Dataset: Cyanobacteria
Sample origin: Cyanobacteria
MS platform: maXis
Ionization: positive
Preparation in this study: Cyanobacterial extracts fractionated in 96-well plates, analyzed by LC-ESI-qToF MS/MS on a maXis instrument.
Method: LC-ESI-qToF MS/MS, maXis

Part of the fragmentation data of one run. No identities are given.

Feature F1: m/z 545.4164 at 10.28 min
peakList = [(545.4172,100),(543.4006,54),(543.2381,8),(529.3687,8),(476.2801,11),(270.9801,9),(255.0650,10),(207.1103,8),(137.0104,8),(129.9928,8)]

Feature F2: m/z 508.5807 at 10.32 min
peakList = [(508.5776,100),(506.5563,7),(506.5185,5),(463.2483,5),(442.8735,8),(439.2414,7),(270.3105,6),(256.2643,9),(226.9499,7),(216.9303,5)]

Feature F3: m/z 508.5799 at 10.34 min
peakList = [(508.5780,100),(506.3565,5),(477.7391,5),(422.2321,4),(284.2988,12),(226.9524,9),(219.9184,4),(200.9548,4),(171.0567,4),(96.0907,4)]

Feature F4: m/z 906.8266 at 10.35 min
peakList = [(904.6292,12),(904.5615,25),(903.5505,15),(770.8489,16),(702.8606,14),(566.8902,18),(427.2773,11),(333.9447,12),(294.9375,16),(226.9510,100)]

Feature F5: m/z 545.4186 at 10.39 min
peakList = [(545.4180,100),(543.4030,3),(543.2701,2),(542.4228,2),(481.2808,2),(481.2515,2),(419.2723,5),(293.1412,2),(271.0177,2),(239.1455,2)]

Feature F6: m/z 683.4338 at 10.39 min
peakList = [(683.4316,100),(679.9000,8),(613.3332,8),(387.2387,9),(313.2661,7),(265.9728,8),(226.9513,12),(158.9664,10),(147.0800,7),(135.0094,7)]

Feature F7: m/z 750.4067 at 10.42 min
peakList = [(750.4017,4),(746.8422,4),(713.3793,6),(712.3836,25),(711.3787,47),(710.3848,42),(709.3795,100),(695.3458,4),(693.3454,6),(243.9429,4)]

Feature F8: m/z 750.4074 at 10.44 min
peakList = [(750.4032,6),(748.8407,4),(746.8510,3),(713.3799,7),(712.3820,19),(711.3809,58),(710.3841,43),(709.3786,100),(695.3513,5),(693.3411,8)]

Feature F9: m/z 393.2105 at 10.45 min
peakList = [(393.2077,100),(391.1992,16),(390.2450,9),(362.1817,12),(259.9703,9),(259.9157,10),(251.1607,9),(167.0309,9),(158.9719,9),(111.0826,10)]

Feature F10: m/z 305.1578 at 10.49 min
peakList = [(305.1583,100),(303.1863,7),(303.1485,12),(303.1048,7),(267.1135,6),(261.1331,7),(237.1065,5),(219.9956,6),(184.8819,6)]

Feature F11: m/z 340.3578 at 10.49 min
peakList = [(340.3567,100),(338.3434,5),(338.2702,5),(327.2089,4),(301.1729,4),(272.9643,5),(195.1746,4),(184.8873,5),(152.9742,4)]

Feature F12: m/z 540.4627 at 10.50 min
peakList = [(538.5887,32),(537.6105,52),(523.4338,48),(419.2834,34),(398.2971,32),(397.2937,100),(336.9271,31),(271.1545,30),(247.2022,28),(200.9471,30)]

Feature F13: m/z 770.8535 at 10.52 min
peakList = [(767.5421,23),(634.8743,19),(566.8862,35),(537.9098,15),(498.9000,38),(450.3220,14),(430.9112,38),(362.9283,23),(226.9513,100),(158.9660,16)]

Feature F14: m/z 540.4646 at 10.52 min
peakList = [(537.6133,48),(524.4366,27),(523.4330,25),(520.5792,32),(398.2973,51),(397.2939,100),(272.1514,29),(271.1539,56),(184.8845,35),(121.0623,33)]

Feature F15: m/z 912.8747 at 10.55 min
peakList = [(910.6500,6),(909.6468,5),(496.5726,16),(495.5668,31),(494.5657,100),(319.2159,4),(270.3271,5),(265.9618,7),(226.9491,12),(158.9686,5)]

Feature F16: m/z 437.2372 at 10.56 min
peakList = [(437.2355,100),(435.2849,11),(435.2231,15),(434.2748,10),(298.9768,15),(265.1752,10),(254.8835,10),(182.9952,10),(173.0803,11),(90.9772,14)]

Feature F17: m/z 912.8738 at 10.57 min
peakList = [(910.6419,6),(496.5717,12),(495.5698,35),(494.5650,100),(480.5435,6),(441.3064,6),(362.9255,4),(336.8405,4),(226.9531,9),(158.9683,6)]

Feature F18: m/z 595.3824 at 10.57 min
peakList = [(595.3802,100),(526.2937,17),(525.2776,21),(521.3079,11),(397.2917,14),(386.0651,12),(329.2389,10),(288.1878,11),(226.9543,16),(173.0784,12)]

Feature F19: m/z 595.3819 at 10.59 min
peakList = [(595.3782,100),(533.5800,10),(525.2917,14),(388.8425,15),(252.8840,14),(226.9463,15),(203.1225,10),(185.8845,11),(173.0779,18),(171.0649,10)]

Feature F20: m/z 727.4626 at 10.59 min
peakList = [(727.4597,100),(725.1476,10),(724.1388,8),(685.4421,10),(525.8181,11),(519.6641,10),(440.8949,10),(311.1990,11),(226.9515,12),(158.9641,12)]

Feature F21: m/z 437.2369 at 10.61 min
peakList = [(437.2377,100),(434.2895,12),(378.2885,8),(371.1623,15),(357.2267,8),(320.8605,10),(203.1399,7),(184.8887,9),(172.1211,7),(158.9661,8)]

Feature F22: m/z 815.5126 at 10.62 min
peakList = [(815.5128,100),(524.8287,17),(501.4131,11),(431.9238,13),(252.8768,17),(226.9470,48),(200.9673,12),(200.9459,11),(158.9658,11),(151.1315,11)]

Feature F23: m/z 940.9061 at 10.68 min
peakList = [(523.5997,35),(522.5948,100),(518.4421,7),(498.9057,8),(494.5614,9),(430.9069,12),(362.9224,9),(265.9696,8),(226.9490,11),(158.9650,13)]

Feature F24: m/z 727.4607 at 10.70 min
peakList = [(727.4564,100),(686.4311,13),(685.4347,12),(524.8350,9),(500.3297,9),(455.1752,9),(362.9398,9),(252.8699,14),(226.9498,11),(181.0511,9)]

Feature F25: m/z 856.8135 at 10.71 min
peakList = [(442.3001,17),(441.2966,100),(439.5074,13),(438.5022,21),(226.9528,9)]

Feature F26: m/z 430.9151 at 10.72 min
peakList = [(429.3169,8),(429.2839,16),(415.2552,11),(312.2920,9),(252.8755,7),(227.9530,19),(226.9516,100),(171.0677,7),(158.9644,16),(149.0249,12)]

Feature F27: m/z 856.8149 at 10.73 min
peakList = [(443.2974,5),(442.3025,19),(441.2978,100),(440.5114,6),(439.5062,22),(438.5021,23),(315.1488,4),(294.9348,3),(226.9499,12),(158.9618,4)]

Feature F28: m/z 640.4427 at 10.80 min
peakList = [(640.4379,100),(638.6075,13),(637.9772,12),(611.9426,13),(425.1164,12),(365.1266,12),(311.2939,19),(283.2614,15),(265.9641,16),(175.1416,11)]

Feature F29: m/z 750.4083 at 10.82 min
peakList = [(712.3819,17),(711.3795,46),(710.3828,41),(709.3808,100),(693.3475,3)]

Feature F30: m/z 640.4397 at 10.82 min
peakList = [(640.4316,100),(638.5997,22),(637.4196,14),(569.3006,14),(441.2901,13),(430.9110,15),(369.1690,13),(243.9473,17),(226.9526,14),(135.0048,13)]

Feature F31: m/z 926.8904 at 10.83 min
peakList = [(924.5964,10),(509.5872,12),(508.5799,13),(496.5706,13),(495.5692,35),(494.5637,100),(441.3007,9),(362.9263,10),(270.3203,8),(226.9514,18)]

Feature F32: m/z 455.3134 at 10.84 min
peakList = [(455.3138,100),(453.7967,5),(453.3771,6),(432.2956,4),(413.2641,7),(386.1514,4),(374.4308,4),(175.0787,3),(175.0173,5),(173.0798,4)]

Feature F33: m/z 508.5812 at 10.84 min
peakList = [(508.5798,100),(506.5645,6),(506.3997,6),(505.8296,7),(442.3036,6),(441.2954,28),(437.2313,7),(418.3165,6),(375.2053,6),(256.2996,8)]

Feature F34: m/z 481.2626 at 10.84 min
peakList = [(481.2623,76),(479.2571,8),(465.9343,7),(442.2994,27),(441.3592,8),(441.2964,100),(226.9504,7),(199.1064,10),(149.0248,7),(122.0996,7)]

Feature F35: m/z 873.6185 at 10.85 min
peakList = [(832.2882,32),(456.3144,32),(455.3130,83),(442.2978,29),(441.2984,100),(438.5027,65),(430.9138,15),(265.9567,16),(226.9527,53),(158.9617,17)]

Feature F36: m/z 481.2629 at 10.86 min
peakList = [(481.2620,81),(479.5288,8),(479.2999,9),(442.2989,58),(441.2985,100),(265.9640,7),(264.0363,7),(243.9468,8),(242.2773,7),(140.9593,7)]

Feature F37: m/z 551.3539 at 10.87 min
peakList = [(551.3552,100),(509.5510,14),(482.2692,15),(481.2565,37),(465.2528,10),(413.1718,10),(287.1534,11),(284.3297,10),(282.2796,11),(122.0948,10)]

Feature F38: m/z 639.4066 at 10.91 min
peakList = [(639.4080,100),(637.5462,9),(637.4607,10),(637.3765,7),(637.3049,8),(570.3060,8),(555.1998,7),(419.2491,8),(283.2594,22),(117.0982,7)]

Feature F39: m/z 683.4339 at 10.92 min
peakList = [(683.4354,100),(481.8906,10),(337.2280,9),(270.9788,7),(251.1229,8),(242.2954,7),(226.9518,12),(168.1181,7),(158.9646,7),(150.1274,7)]

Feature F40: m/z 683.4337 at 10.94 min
peakList = [(683.4320,100),(681.4733,10),(613.3408,16),(426.2625,7),(297.2757,10),(276.1565,7),(262.9146,7),(243.1634,8),(226.9491,19),(108.0784,7)]

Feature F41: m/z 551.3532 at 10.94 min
peakList = [(551.3552,100),(548.5675,10),(543.3891,10),(508.5491,11),(492.5419,24),(482.2585,23),(481.2562,21),(477.2720,10),(271.1571,11),(173.0777,11)]

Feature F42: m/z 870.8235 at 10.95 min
peakList = [(833.2827,12),(702.8591,17),(456.3120,41),(455.3135,99),(442.3004,40),(441.2958,100),(439.5096,32),(438.5018,94),(430.9044,26),(226.9486,18)]

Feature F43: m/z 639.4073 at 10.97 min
peakList = [(639.4068,100),(637.3843,12),(569.3092,20),(441.2997,9),(430.9136,9),(311.2907,11),(284.2715,14),(283.2611,12),(226.9509,14),(127.0436,10)]

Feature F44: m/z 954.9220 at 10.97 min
peakList = [(881.7380,7),(685.5523,7),(538.6020,11),(536.6086,14),(523.6799,9),(523.5958,61),(522.5947,100),(455.3275,8),(430.9136,9),(226.9532,18)]

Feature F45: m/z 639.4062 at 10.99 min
peakList = [(639.4053,100),(608.3741,10),(569.3163,11),(333.0887,10),(283.2626,13),(243.1821,9),(226.9561,10),(192.1060,9),(165.0203,9),(158.9628,11)]

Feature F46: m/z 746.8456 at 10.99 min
peakList = [(711.3793,15),(710.3851,24),(709.3805,100),(693.3482,5)]

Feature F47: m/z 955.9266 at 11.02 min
peakList = [(953.7029,9),(523.5977,48),(522.5971,100),(498.8952,10),(494.5559,13),(455.3210,11),(379.9115,12),(362.9298,10),(243.9471,8),(226.9498,19)]

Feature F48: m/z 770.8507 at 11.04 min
peakList = [(568.8836,19),(566.8869,40),(498.8983,84),(455.3022,14),(452.2963,15),(430.9098,40),(362.9219,52),(233.1481,15),(226.9511,100),(158.9645,50)]

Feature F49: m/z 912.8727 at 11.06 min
peakList = [(910.5852,4),(908.5839,4),(496.5674,9),(495.5700,38),(494.5631,100),(352.8082,4),(294.9365,4),(226.9498,11),(216.9290,4),(197.9787,5)]

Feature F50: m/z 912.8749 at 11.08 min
peakList = [(523.5940,5),(496.5699,12),(495.5677,35),(494.5644,100),(480.5514,6),(455.9317,4),(430.9157,7),(370.2142,4),(252.8764,4),(226.9503,12)]

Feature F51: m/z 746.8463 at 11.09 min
peakList = [(746.8461,4),(711.3812,14),(710.3837,30),(709.3807,100),(693.3511,6)]

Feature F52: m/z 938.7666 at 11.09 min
peakList = [(770.8586,17),(640.2917,13),(553.2347,15),(523.6024,37),(522.5997,100),(495.5695,14),(494.5656,29),(494.2304,19),(373.8533,13),(226.9508,86)]

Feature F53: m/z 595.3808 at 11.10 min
peakList = [(595.3794,100),(593.6386,12),(593.3476,8),(525.2893,18),(388.8403,9),(362.9278,9),(240.2708,10),(226.9513,8),(185.8821,9),(113.0950,8)]

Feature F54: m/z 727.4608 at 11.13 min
peakList = [(727.4643,100),(725.4952,12),(725.3635,16),(723.5181,9),(685.4396,18),(547.2808,9),(524.8323,11),(361.0400,9),(320.8745,17),(226.9522,11)]

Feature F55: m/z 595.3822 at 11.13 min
peakList = [(595.3836,100),(526.2832,14),(525.2891,12),(430.9168,11),(362.9272,18),(226.9504,20),(189.0843,11),(184.8923,11),(158.9613,11),(155.0667,12)]

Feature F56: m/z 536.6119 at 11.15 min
peakList = [(536.6083,100),(534.6752,8),(534.5792,9),(534.3875,10),(533.5703,9),(533.3984,8),(469.3300,9),(455.3164,8),(265.9647,19),(226.9500,10)]

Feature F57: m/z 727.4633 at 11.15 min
peakList = [(727.4614,100),(686.4464,6),(685.4367,16),(658.4131,5),(456.8431,8),(320.8631,7),(294.9404,7),(252.8721,5),(228.9557,6),(226.9475,16)]

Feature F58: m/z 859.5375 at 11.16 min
peakList = [(859.5357,100),(857.6630,16),(442.3041,17),(441.2947,41),(438.5098,21),(268.9613,21),(265.9588,26),(226.9518,41),(215.1287,13),(158.9649,24)]

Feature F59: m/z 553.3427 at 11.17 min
peakList = [(551.6263,8),(551.4825,7),(551.3528,77),(550.6271,40),(499.2805,8),(498.2812,38),(497.2786,100),(493.5485,9),(442.2289,9),(441.2169,10)]

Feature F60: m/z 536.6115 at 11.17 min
peakList = [(536.6127,100),(534.5782,13),(533.5764,24),(471.3314,10),(430.9217,10),(284.3268,10),(281.0491,10),(265.9619,18),(254.2892,13),(226.9479,13)]

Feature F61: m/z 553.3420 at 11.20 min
peakList = [(551.7559,27),(551.4858,100),(550.7576,40),(498.4008,35),(497.3987,84),(493.6729,10),(492.6672,10),(483.3828,14),(441.3202,14),(130.0197,9)]

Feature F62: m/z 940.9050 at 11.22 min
peakList = [(695.4701,14),(635.0309,17),(567.0229,19),(523.7249,47),(522.7188,71),(496.6838,16),(495.6860,40),(494.6822,100),(431.0170,20),(227.0059,37)]

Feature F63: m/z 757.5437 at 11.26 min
peakList = [(757.5450,100),(755.4573,24),(714.3886,19),(713.3785,18),(712.4319,10),(712.3787,26),(557.3643,10),(233.1944,10),(226.9537,38),(216.9239,19)]

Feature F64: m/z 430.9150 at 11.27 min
peakList = [(429.3184,16),(429.2820,9),(429.2310,12),(428.4349,8),(415.2513,8),(397.2506,9),(226.9526,100),(184.8938,7),(158.9638,32),(149.0260,8)]

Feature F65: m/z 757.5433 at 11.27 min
peakList = [(757.5424,100),(755.6733,11),(713.3787,17),(712.3781,17),(489.0423,12),(454.3052,12),(430.9078,16),(401.9354,15),(226.9513,22),(147.0270,13)]

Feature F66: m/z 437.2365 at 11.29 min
peakList = [(437.2349,100),(435.2999,7),(434.2766,10),(388.2148,7),(351.9903,7),(283.9800,8),(252.8698,7),(184.8859,12),(184.1978,7),(141.1670,8)]

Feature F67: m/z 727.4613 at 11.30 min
peakList = [(727.4619,100),(725.4919,8),(723.5267,7),(685.4296,8),(683.9492,7),(544.0203,7),(385.1856,7),(297.2037,7),(252.8730,11),(226.9504,13)]

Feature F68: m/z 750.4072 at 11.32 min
peakList = [(748.8655,10),(747.8460,8),(746.8447,22),(713.3965,8),(712.3797,16),(711.3792,55),(710.3829,38),(709.3792,100),(694.3457,10),(683.4349,8)]

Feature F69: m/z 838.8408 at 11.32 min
peakList = [(838.8420,14),(771.4800,14),(702.8609,25),(566.8828,51),(494.5573,17),(430.9164,45),(362.9246,18),(279.0942,14),(226.9507,100),(158.9645,20)]

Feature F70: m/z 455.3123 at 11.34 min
peakList = [(455.3109,76),(453.7895,9),(453.5218,67),(453.3612,10),(453.2674,10),(452.5182,100),(315.1660,8),(239.1453,8),(231.0861,8),(148.9442,8)]

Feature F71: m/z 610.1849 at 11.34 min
peakList = [(610.1784,100),(357.0652,75),(356.0606,35),(355.0687,73),(344.9717,40),(281.0529,40),(266.9995,35),(239.0930,37),(226.9517,39),(147.0666,57)]

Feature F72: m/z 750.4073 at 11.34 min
peakList = [(748.8396,13),(746.8430,17),(712.3819,26),(711.3750,60),(710.3845,45),(709.3760,100),(447.9081,10),(362.9247,17),(226.9501,24),(158.9699,15)]

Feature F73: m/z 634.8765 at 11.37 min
peakList = [(633.1183,10),(632.1176,10),(631.1027,18),(498.9027,17),(464.2895,9),(431.9194,9),(430.9120,48),(362.9258,51),(226.9503,100),(158.9651,38)]

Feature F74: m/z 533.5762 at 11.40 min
peakList = [(533.5759,85),(531.3748,27),(531.3657,25),(529.8359,23),(389.3416,26),(281.3069,23),(265.9863,27),(226.9500,100),(102.1214,28),(55.9193,23)]

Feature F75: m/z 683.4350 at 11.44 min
peakList = [(683.4305,100),(681.3798,9),(679.4984,6),(379.9102,11),(355.0649,5),(291.1916,7),(269.0092,6),(264.8893,6),(226.9539,14),(158.9644,9)]

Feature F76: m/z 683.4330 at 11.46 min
peakList = [(683.4348,100),(681.4102,11),(680.4254,8),(613.3383,12),(437.8748,11),(429.0802,8),(355.0665,11),(207.0357,8),(171.0676,9),(158.9617,8)]

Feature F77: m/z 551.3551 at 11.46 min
peakList = [(551.3557,100),(549.4094,11),(549.3416,9),(493.5544,14),(492.5464,8),(485.1158,9),(481.2674,10),(210.1170,8),(145.9600,9),(127.0394,8)]

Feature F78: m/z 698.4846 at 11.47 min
peakList = [(698.4867,100),(634.8749,18),(566.8889,16),(498.9023,21),(430.9129,98),(312.2952,27),(311.2945,41),(294.9404,15),(226.9509,86),(158.9629,22)]

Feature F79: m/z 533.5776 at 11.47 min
peakList = [(533.5807,100),(531.7201,22),(531.3839,34),(531.3495,47),(284.3299,22),(265.9626,31),(255.2938,35),(226.9529,79),(197.9790,20),(158.9667,28)]

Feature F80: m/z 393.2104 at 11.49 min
peakList = [(393.2091,100),(391.2626,5),(391.1966,5),(391.1542,5),(375.1670,5),(349.1998,5),(226.9498,19),(159.9998,5),(158.9634,9),(149.0254,6)]

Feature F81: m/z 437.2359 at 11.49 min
peakList = [(437.2333,100),(434.3674,6),(434.2843,9),(434.2430,6),(369.0690,6),(252.8734,6),(202.9044,7),(186.8874,6),(185.8902,6),(184.8903,6)]

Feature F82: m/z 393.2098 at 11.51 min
peakList = [(393.2091,100),(391.3453,5),(390.1747,5),(368.3405,6),(352.0394,4),(331.1742,5),(244.2202,5),(226.9517,13),(149.0249,5),(134.9704,5)]

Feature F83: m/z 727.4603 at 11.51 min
peakList = [(727.4594,100),(686.4270,9),(685.4321,23),(469.3518,7),(294.2062,7),(275.1095,7),(243.9403,9),(226.9563,22),(158.9651,8),(150.1446,7)]

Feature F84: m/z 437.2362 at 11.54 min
peakList = [(437.2368,100),(435.2914,7),(435.2139,5),(421.2445,5),(391.3588,6),(314.0670,5),(267.3091,6),(256.2615,7),(184.8904,8),(135.0028,7)]

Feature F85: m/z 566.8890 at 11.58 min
peakList = [(565.3693,15),(564.5564,13),(564.3434,15),(522.5662,16),(498.8906,16),(430.9152,74),(362.9278,81),(294.9394,24),(226.9521,100),(158.9633,46)]

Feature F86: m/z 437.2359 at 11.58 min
peakList = [(437.2357,100),(435.2498,6),(434.2919,8),(321.8706,6),(300.9731,10),(231.0627,6),(226.9517,10),(184.8895,7),(172.1210,5),(111.1184,5)]

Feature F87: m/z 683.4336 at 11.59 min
peakList = [(683.4316,100),(681.3649,10),(613.3532,9),(566.9053,10),(430.9191,14),(430.0808,12),(341.0215,14),(226.9487,9),(221.0845,11),(214.1230,11)]

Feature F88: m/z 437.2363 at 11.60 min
peakList = [(437.2356,100),(435.2825,6),(434.2807,8),(375.2709,5),(369.2921,6),(320.8586,5),(300.9799,6),(270.3306,6),(184.8918,5),(173.0596,5)]

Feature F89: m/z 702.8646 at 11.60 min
peakList = [(698.9847,20),(591.3946,23),(591.3827,25),(566.8851,27),(498.9011,28),(430.9160,100),(362.9272,33),(227.9585,19),(226.9518,94),(158.9629,32)]

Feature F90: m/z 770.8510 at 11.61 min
peakList = [(767.5400,11),(703.5098,12),(600.8679,10),(566.8887,15),(498.8978,34),(463.3047,11),(430.9134,46),(362.9300,20),(226.9526,100),(158.9648,46)]

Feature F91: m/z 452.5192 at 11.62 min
peakList = [(452.5185,100),(450.7234,5),(419.7512,4),(413.2596,6),(387.2478,4),(385.2881,4),(228.2730,4),(175.9544,4),(141.1389,4),(111.1185,5)]

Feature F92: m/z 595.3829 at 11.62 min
peakList = [(595.3818,100),(592.6450,14),(547.2759,12),(525.2827,29),(472.2628,11),(465.5442,17),(410.9295,11),(362.9255,19),(226.9490,25),(165.0463,11)]

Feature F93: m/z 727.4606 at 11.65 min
peakList = [(686.6031,100),(685.6028,87),(485.5350,38),(457.9518,38),(456.9641,59),(431.0192,63),(363.0146,51),(352.9908,38),(320.9452,43),(227.0042,81)]

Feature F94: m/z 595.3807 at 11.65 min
peakList = [(534.5091,52),(527.4092,72),(525.4152,91),(456.9514,51),(363.0577,44),(363.0136,63),(320.9402,48),(283.3243,46),(227.0041,100),(184.9362,60)]

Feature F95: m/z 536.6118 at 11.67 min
peakList = [(534.8336,100),(533.8315,80),(530.7083,36),(520.7922,36),(494.7633,64),(492.7776,48),(267.0974,34),(266.0901,48),(167.1907,34),(159.0403,91)]

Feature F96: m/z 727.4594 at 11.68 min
peakList = [(725.8372,63),(725.7897,46),(698.8146,61),(499.4817,65),(419.4744,48),(363.0965,54),(253.7992,50),(253.0007,61),(227.0572,100),(159.0366,70)]

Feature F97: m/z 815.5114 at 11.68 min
peakList = [(813.9089,56),(713.3132,40),(702.7512,47),(474.1643,65),(408.4619,31),(363.1003,35),(269.1064,31),(227.0607,100),(219.1630,31),(159.0419,68)]

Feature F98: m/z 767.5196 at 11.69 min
peakList = [(765.9164,17),(656.7131,14),(635.1827,15),(567.1606,24),(543.5279,17),(499.1390,50),(431.1201,21),(363.0996,16),(227.0592,100),(159.0385,28)]

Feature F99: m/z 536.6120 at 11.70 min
peakList = [(534.8332,63),(533.8360,90),(533.6151,38),(533.5724,35),(520.8092,58),(494.7650,100),(492.7900,42),(334.1030,34),(266.0925,75),(227.0597,36)]

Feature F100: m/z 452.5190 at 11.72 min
peakList = [(450.6780,72),(419.9518,100),(416.1665,82),(395.3408,67),(385.4254,87),(340.8614,75),(267.3329,74),(233.8262,69),(232.7408,95),(173.1634,80)]
